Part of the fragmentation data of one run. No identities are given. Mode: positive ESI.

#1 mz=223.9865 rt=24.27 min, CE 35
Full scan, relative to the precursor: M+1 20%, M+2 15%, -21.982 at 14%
# ++++ (> 50 %)
197.9741, 174.9916, 178.0045
# +++ (15–50 %)
156.9810, 179.9635, 201.0207, 178.0230, 134.9993, 153.0094, 219.0124
# ++ (4–15 %)
219.0246, 198.0075, 170.0022, 172.0751, 62.9944, 141.0003, 193.0874

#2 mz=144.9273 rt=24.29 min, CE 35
# ++++ (> 50 %)
144.9274
# +++ (15–50 %)
121.9664, 97.0767
# ++ (4–15 %)
112.0997, 140.0136, 62.9549

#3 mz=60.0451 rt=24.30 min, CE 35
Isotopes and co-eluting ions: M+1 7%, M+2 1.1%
# ++++ (> 50 %)
60.0452

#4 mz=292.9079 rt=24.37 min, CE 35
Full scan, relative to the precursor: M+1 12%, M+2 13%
# ++++ (> 50 %)
128.9536
# +++ (15–50 %)
292.9079
# ++ (4–15 %)
226.9364

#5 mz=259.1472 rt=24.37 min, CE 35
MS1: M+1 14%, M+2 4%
# ++++ (> 50 %)
220.1568
# +++ (15–50 %)
73.0727, 220.1673, 218.2588, 66.0423, 94.8932, 100.9240

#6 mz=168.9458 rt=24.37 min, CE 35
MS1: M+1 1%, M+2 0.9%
# ++++ (> 50 %)
128.9535

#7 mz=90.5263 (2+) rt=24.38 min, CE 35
# ++++ (> 50 %)
72.0814, 56.9655
# +++ (15–50 %)
76.5158, 67.5106, 88.0237, 79.0184
# ++ (4–15 %)
85.5210, 60.0451, 73.0847, 72.0451
# + (≤ 4 %)
62.0852, 62.0309, 174.9796, 114.0686, 62.0404

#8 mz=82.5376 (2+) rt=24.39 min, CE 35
# ++++ (> 50 %)
71.0297
# +++ (15–50 %)
80.0349
# ++ (4–15 %)
71.5299, 100.0247, 118.0351
# + (≤ 4 %)
62.0245, 82.5376

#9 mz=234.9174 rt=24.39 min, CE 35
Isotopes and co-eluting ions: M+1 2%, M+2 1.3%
# ++++ (> 50 %)
128.9535

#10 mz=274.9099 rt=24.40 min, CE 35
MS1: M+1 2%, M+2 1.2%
# ++++ (> 50 %)
128.9535
# ++ (4–15 %)
274.9099, 234.9176

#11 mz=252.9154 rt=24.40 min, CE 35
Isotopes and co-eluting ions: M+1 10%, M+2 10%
# ++++ (> 50 %)
128.9535
# +++ (15–50 %)
226.9362

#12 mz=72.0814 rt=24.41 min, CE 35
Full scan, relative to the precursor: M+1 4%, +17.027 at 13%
# ++++ (> 50 %)
72.0814
# +++ (15–50 %)
55.0550
# ++ (4–15 %)
57.0581
# + (≤ 4 %)
56.0502

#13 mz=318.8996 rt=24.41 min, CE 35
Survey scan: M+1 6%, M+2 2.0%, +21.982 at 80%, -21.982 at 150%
# ++++ (> 50 %)
128.9536
# +++ (15–50 %)
274.9100
# ++ (4–15 %)
234.9178

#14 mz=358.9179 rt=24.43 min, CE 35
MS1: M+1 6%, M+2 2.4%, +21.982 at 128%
# ++++ (> 50 %)
128.9535

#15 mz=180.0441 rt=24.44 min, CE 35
# ++++ (> 50 %)
134.0125
# +++ (15–50 %)
116.0021, 174.9914, 62.9824, 152.0231
# ++ (4–15 %)
156.9809, 157.0287, 57.0706, 134.9986, 92.9995, 136.9502, 82.0260, 120.0972

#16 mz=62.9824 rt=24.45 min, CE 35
# ++++ (> 50 %)
62.9825

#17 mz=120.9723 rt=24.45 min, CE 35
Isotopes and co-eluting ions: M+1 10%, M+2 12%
# ++++ (> 50 %)
62.9825
# +++ (15–50 %)
120.9724
# ++ (4–15 %)
72.0261, 79.9373

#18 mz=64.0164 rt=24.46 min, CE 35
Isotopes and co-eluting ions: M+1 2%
# ++++ (> 50 %)
54.6818, 56.0545, 60.0551, 58.4470

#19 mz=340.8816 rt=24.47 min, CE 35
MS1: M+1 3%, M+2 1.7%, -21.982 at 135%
# ++++ (> 50 %)
128.9535
# ++ (4–15 %)
340.8817, 234.9176

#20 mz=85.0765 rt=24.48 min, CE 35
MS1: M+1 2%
# ++++ (> 50 %)
85.0766
# +++ (15–50 %)
58.0659
# ++ (4–15 %)
68.0501
# + (≤ 4 %)
76.0561, 83.0889

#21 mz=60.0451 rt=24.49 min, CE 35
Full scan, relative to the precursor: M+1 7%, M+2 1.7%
# ++++ (> 50 %)
60.0451

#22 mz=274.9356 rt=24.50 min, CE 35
# ++++ (> 50 %)
128.9535
# ++ (4–15 %)
234.9176

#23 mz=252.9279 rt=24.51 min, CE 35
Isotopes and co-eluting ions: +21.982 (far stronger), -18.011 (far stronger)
# ++++ (> 50 %)
128.9535
# +++ (15–50 %)
226.9363
# + (≤ 4 %)
234.9176

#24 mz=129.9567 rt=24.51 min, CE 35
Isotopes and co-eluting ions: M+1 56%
# ++++ (> 50 %)
129.9570
# +++ (15–50 %)
62.9825

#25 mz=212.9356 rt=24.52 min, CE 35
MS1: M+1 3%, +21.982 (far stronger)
# ++++ (> 50 %)
128.9536
# + (≤ 4 %)
88.0763

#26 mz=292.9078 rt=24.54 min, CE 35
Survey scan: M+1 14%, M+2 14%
# ++++ (> 50 %)
128.9535
# +++ (15–50 %)
292.9078
# ++ (4–15 %)
226.9363

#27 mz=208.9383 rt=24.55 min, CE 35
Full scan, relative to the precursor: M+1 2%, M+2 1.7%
# ++++ (> 50 %)
128.9535

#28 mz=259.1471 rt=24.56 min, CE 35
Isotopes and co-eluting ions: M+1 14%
# ++++ (> 50 %)
220.1690
# +++ (15–50 %)
220.1805, 74.0607, 87.9418, 102.9012, 50.0346, 92.0619, 239.9787

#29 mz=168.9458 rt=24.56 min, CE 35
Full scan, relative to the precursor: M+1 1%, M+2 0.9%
# ++++ (> 50 %)
128.9536

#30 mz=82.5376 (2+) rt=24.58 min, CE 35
# ++++ (> 50 %)
71.0297
# +++ (15–50 %)
80.0350
# ++ (4–15 %)
71.5299, 100.0247, 82.5377, 118.0351
# + (≤ 4 %)
62.0245

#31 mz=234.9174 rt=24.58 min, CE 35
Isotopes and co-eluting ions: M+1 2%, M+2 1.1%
# ++++ (> 50 %)
128.9535

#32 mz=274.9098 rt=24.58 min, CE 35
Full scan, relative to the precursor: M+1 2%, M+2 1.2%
# ++++ (> 50 %)
128.9535
# ++ (4–15 %)
274.9099, 234.9176

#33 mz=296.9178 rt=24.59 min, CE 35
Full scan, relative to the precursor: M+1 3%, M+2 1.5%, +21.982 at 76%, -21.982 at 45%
# ++++ (> 50 %)
128.9536
# +++ (15–50 %)
234.9175
# ++ (4–15 %)
221.7496, 252.9280
# + (≤ 4 %)
234.9299

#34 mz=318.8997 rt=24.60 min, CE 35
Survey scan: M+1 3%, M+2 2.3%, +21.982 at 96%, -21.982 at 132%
# ++++ (> 50 %)
128.9535
# +++ (15–50 %)
274.9100
# ++ (4–15 %)
234.9176

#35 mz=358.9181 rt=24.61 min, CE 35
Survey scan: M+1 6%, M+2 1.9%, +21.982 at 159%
# ++++ (> 50 %)
128.9536
# ++ (4–15 %)
340.8817

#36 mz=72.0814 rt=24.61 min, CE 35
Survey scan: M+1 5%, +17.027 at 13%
# ++++ (> 50 %)
72.0815
# +++ (15–50 %)
55.0550
# ++ (4–15 %)
57.0581
# + (≤ 4 %)
53.0393, 56.0502

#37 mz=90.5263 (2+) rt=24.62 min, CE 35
# ++++ (> 50 %)
72.0815, 56.9655
# +++ (15–50 %)
76.5158, 67.5106, 79.0185
# ++ (4–15 %)
60.0451, 88.0238, 85.5210, 72.0451, 73.0849, 70.0659, 73.0403, 88.3173, 65.8276, 97.5259
# + (≤ 4 %)
58.5054, 156.1309, 107.7178, 123.6606, 59.6822, 94.5374, 57.4018

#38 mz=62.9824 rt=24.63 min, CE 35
# ++++ (> 50 %)
62.9824
# + (≤ 4 %)
53.8996

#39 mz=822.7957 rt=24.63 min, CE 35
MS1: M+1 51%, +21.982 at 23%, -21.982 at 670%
# ++++ (> 50 %)
128.9536
# +++ (15–50 %)
592.8029, 552.8104
# + (≤ 4 %)
605.7923

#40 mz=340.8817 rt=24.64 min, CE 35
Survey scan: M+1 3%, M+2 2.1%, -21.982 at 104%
# ++++ (> 50 %)
128.9535
# ++ (4–15 %)
340.8817, 234.9176

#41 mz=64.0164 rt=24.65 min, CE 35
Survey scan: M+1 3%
# ++++ (> 50 %)
55.8323, 55.6373, 55.5917, 55.5495

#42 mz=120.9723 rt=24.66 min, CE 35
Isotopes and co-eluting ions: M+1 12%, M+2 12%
# ++++ (> 50 %)
62.9825
# +++ (15–50 %)
120.9726
# ++ (4–15 %)
64.8268, 113.1411, 67.4493, 58.7640, 70.3630, 86.8570, 78.3347, 53.6150, 63.3072, 59.5302, 67.4515, 57.4621, 52.3095, 70.3184

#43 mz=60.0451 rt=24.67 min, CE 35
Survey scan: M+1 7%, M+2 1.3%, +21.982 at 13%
# ++++ (> 50 %)
60.0451

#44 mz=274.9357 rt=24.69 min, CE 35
# ++++ (> 50 %)
128.9536
# ++ (4–15 %)
234.9176

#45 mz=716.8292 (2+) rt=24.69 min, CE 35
# ++++ (> 50 %)
486.8386, 128.9536
# +++ (15–50 %)
446.8462, 499.8285, 870.7031
# ++ (4–15 %)
888.7137, 340.8819, 504.8493
# + (≤ 4 %)
464.8572

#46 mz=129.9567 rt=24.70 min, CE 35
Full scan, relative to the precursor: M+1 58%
# ++++ (> 50 %)
129.9570
# +++ (15–50 %)
62.9825

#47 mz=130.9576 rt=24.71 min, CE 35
# ++++ (> 50 %)
130.9578
# +++ (15–50 %)
62.9825
# + (≤ 4 %)
87.0921, 59.9237

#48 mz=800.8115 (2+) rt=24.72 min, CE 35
# ++++ (> 50 %)
552.8102, 128.9536
# ++ (4–15 %)
976.6671
# + (≤ 4 %)
446.8461

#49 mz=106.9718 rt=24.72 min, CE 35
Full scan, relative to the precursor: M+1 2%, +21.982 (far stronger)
# ++++ (> 50 %)
91.0550, 61.9559, 72.9870

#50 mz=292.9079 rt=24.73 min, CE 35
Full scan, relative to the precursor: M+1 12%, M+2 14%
# ++++ (> 50 %)
128.9535
# +++ (15–50 %)
292.9079
# ++ (4–15 %)
226.9363

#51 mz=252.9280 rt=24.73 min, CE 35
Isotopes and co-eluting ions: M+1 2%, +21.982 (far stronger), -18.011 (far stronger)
# ++++ (> 50 %)
128.9535
# ++ (4–15 %)
226.9363, 234.9176

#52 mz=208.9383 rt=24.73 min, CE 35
# ++++ (> 50 %)
128.9537

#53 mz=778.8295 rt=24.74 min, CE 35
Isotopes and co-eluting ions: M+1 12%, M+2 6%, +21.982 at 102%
# ++++ (> 50 %)
486.8389, 128.9536
# +++ (15–50 %)
446.8462
# ++ (4–15 %)
340.8821, 504.8497
# + (≤ 4 %)
464.8569

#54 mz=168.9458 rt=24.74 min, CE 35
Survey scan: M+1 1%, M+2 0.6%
# ++++ (> 50 %)
128.9536

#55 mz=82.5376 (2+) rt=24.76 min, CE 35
# ++++ (> 50 %)
71.0298
# +++ (15–50 %)
80.0350
# ++ (4–15 %)
71.5299, 100.0248, 62.0246, 82.5377
# + (≤ 4 %)
118.0351

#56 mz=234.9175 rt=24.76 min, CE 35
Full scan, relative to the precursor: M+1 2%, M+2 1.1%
# ++++ (> 50 %)
128.9536

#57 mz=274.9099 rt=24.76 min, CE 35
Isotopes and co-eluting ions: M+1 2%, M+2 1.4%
# ++++ (> 50 %)
128.9536
# ++ (4–15 %)
274.9101, 234.9177

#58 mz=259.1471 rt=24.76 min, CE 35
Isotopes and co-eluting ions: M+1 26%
# ++++ (> 50 %)
213.8396, 213.8527, 128.9537
# ++ (4–15 %)
247.0163, 162.9073

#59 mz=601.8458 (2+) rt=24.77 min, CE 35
# ++++ (> 50 %)
446.8461, 128.9536
# +++ (15–50 %)
764.7390
# ++ (4–15 %)
455.8452, 447.3479, 800.7595
# + (≤ 4 %)
658.7747

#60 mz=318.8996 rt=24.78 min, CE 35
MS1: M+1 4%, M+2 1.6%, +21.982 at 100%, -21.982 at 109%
# ++++ (> 50 %)
128.9535
# +++ (15–50 %)
274.9099
# ++ (4–15 %)
234.9175, 213.9814

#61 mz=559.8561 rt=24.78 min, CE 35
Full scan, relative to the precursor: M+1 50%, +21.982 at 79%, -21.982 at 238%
# ++++ (> 50 %)
128.9536
# ++ (4–15 %)
413.8601
# + (≤ 4 %)
62.9825

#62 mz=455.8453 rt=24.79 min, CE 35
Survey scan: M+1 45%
# ++++ (> 50 %)
128.9536

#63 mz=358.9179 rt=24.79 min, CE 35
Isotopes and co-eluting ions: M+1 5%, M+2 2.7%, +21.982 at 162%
# ++++ (> 50 %)
128.9536
# ++ (4–15 %)
340.8817

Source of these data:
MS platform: Q Exactive
Time: 0 hours
Method: HILIC positive mode DDA
Latitude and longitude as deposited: 48.15 N, 123.01 W
Material: marine particulate matter on filter
Setting: Puget Sound seawater, 8 m depth, summer
Treatment: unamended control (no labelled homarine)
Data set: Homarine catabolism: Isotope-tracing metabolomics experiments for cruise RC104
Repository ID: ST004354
